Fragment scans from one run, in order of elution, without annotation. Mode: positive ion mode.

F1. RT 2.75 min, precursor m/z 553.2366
551.181 8
528.487 9
527.980 8
483.241 8
404.165 9
389.170 8
379.090 8
365.898 8
339.183 8
338.108 23
337.106 100
239.088 12
181.048 18
163.105 9

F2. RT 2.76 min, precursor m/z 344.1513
301.072 11
237.087 21
236.080 100
214.073 10
213.081 9
182.052 8
181.048 27
173.084 12
164.080 26
163.076 90
137.038 10
133.060 12
105.033 43
99.046 9

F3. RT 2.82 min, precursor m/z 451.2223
421.186 11
353.153 10
347.149 30
329.142 10
267.099 8
239.089 100
233.077 13
229.106 14
226.188 8
211.074 8
181.052 8
155.068 9
140.043 9
131.104 8

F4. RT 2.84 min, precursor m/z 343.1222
326.094 4
325.092 11
305.182 4
297.189 8
213.155 5
199.062 11
182.052 12
181.049 100
173.080 5
164.077 4
163.075 38
147.101 4
110.031 4
105.032 15

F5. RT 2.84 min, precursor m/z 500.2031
484.234 8
460.705 8
432.096 8
344.112 12
343.101 25
239.087 11
199.058 9
182.049 16
181.050 100
154.062 7
153.053 28
138.030 7
125.065 8
123.044 14

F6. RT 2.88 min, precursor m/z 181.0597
179.004 27
171.065 54
159.967 41
153.054 100
149.046 32
148.023 25
144.982 27
141.961 41
135.081 29
134.094 27
123.008 25
110.038 29
108.016 38
97.967 39

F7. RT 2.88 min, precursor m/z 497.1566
419.028 7
347.118 13
343.098 36
325.089 21
283.154 10
262.000 7
249.116 7
199.060 19
183.050 6
182.056 19
181.049 100
154.058 9
153.054 14
97.029 7

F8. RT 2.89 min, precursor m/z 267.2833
265.141 19
250.118 17
249.113 100
233.042 6
231.103 7
228.154 7
219.148 6
204.075 9
187.075 10
182.052 7
171.040 8
131.049 6
129.062 6
128.060 10

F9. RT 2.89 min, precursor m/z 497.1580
495.184 9
383.064 6
343.101 22
327.090 10
325.092 7
313.075 6
251.113 6
239.086 14
227.128 6
199.059 13
182.052 13
181.049 100
155.072 9
138.031 9

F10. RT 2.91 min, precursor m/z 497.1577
344.104 4
343.101 12
337.108 12
326.098 4
325.091 17
199.060 15
183.055 4
182.052 19
181.050 100
153.055 9
140.047 4
125.061 4
123.043 3

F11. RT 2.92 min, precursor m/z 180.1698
175.063 10
164.135 9
163.133 100
154.075 6
153.055 14
132.061 6
128.057 6
123.045 6
113.025 6
108.995 6
108.078 7
107.070 49
102.097 8
101.094 19

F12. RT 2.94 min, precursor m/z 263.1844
235.063 9
227.165 20
219.090 14
209.153 7
193.077 5
184.102 6
183.105 5
182.106 100
175.060 5
154.074 9
145.019 5
130.941 5
128.060 6
126.043 9

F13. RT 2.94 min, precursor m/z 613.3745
533.673 89
435.180 85
417.145 89
409.116 93
372.058 89
317.091 85
268.177 85
265.043 93
251.068 81
233.075 81
199.008 100
182.989 89
177.049 81
132.089 93

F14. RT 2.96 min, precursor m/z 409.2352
407.174 9
363.201 10
265.097 48
250.068 9
249.109 13
248.087 10
247.085 100
208.006 8
175.059 8
157.053 14
131.038 16
113.030 14
111.013 13
100.990 9

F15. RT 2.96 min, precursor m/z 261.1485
233.068 6
217.106 6
205.987 6
182.107 100
173.078 8
173.023 5
164.036 5
155.072 11
154.077 5
131.038 8
126.043 5
111.081 5
111.044 5
111.009 5

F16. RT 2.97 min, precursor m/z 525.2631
366.136 16
365.136 35
345.170 20
343.108 15
328.166 14
327.158 96
295.133 34
283.117 17
267.158 20
181.048 22
163.073 28
137.060 100
105.071 24
103.055 13

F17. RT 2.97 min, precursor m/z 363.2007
327.158 12
296.141 10
295.135 13
291.100 15
282.092 13
203.105 12
189.091 13
182.110 12
163.075 42
151.079 10
137.059 100
133.067 14
122.035 10
105.034 10

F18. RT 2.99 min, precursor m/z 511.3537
365.088 5
343.109 9
269.159 7
269.091 6
268.160 22
267.156 100
213.115 5
199.064 5
181.051 15
168.070 5
147.007 5
125.054 5
124.046 5
122.064 5

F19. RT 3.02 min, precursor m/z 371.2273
369.229 16
209.152 55
192.144 16
191.143 100
173.133 18
149.133 21
138.102 14
137.097 66
135.080 13
134.103 13
133.101 70
107.049 17
105.071 11
91.054 16

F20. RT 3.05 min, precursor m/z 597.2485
417.156 18
402.164 19
401.160 73
266.109 24
265.107 100
235.095 35
233.080 17
217.087 31
205.087 57
190.062 21
181.048 38
173.058 29
167.072 29
117.071 18

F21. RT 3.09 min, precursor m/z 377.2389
311.750 8
285.103 7
248.140 76
189.111 100
186.120 6
183.059 6
177.094 10
172.103 17
171.101 97
150.070 13
149.059 9
147.035 7
125.097 23
123.083 7

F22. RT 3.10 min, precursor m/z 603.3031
433.168 9
430.121 7
417.166 11
416.170 15
415.164 100
263.084 27
246.072 9
245.071 39
228.056 7
227.058 32
209.049 17
189.039 11
153.095 8
122.033 7

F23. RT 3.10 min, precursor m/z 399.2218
397.222 9
396.218 8
384.185 6
383.159 7
337.158 8
259.064 5
247.057 6
239.090 21
222.089 5
221.119 6
212.095 10
211.094 100
185.114 24
124.075 6

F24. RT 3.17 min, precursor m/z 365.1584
363.186 92
347.097 87
337.150 92
313.166 87
308.986 87
308.218 87
307.189 87
304.918 92
288.154 100
269.118 96
255.111 96
221.122 87
189.094 92
130.038 100

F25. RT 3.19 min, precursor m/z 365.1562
363.175 100
309.196 75
299.196 46
297.136 46
243.103 41
207.073 46
191.037 39
185.118 71
181.120 41
167.071 80
145.058 50
143.094 43
122.040 39
121.099 64

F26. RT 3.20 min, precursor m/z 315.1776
297.151 6
191.107 11
177.089 4
150.063 4
149.060 23
134.069 4
133.065 90
108.052 8
107.049 100
105.070 7
105.033 4
103.053 5

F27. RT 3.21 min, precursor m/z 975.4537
828.032 4
535.209 4
504.108 4
503.111 6
501.199 5
500.199 26
499.194 100
495.240 12
479.111 4
445.131 5
297.147 7
181.050 5
177.053 4
107.050 6

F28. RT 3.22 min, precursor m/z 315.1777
252.207 11
228.974 10
192.111 9
191.105 22
177.088 10
150.063 14
149.060 63
134.066 11
133.064 94
121.064 15
108.050 21
107.049 100
105.070 20
105.034 24

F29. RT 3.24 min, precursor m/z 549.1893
547.187 25
546.332 15
528.989 14
525.990 15
338.106 50
337.104 100
233.076 18
215.044 14
195.137 15
185.088 12
181.046 25
153.055 13
111.041 12
107.086 13

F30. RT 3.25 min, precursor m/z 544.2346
527.174 4
344.109 7
343.104 31
337.105 12
275.089 8
200.061 5
199.060 19
186.085 4
185.080 15
182.053 7
181.050 100
153.054 10
140.046 4
138.032 4

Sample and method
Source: Homo sapiens
MS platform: maXis
Study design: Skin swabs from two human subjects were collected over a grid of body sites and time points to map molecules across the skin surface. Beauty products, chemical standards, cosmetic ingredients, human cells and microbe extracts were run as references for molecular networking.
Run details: material: skin swab
Study: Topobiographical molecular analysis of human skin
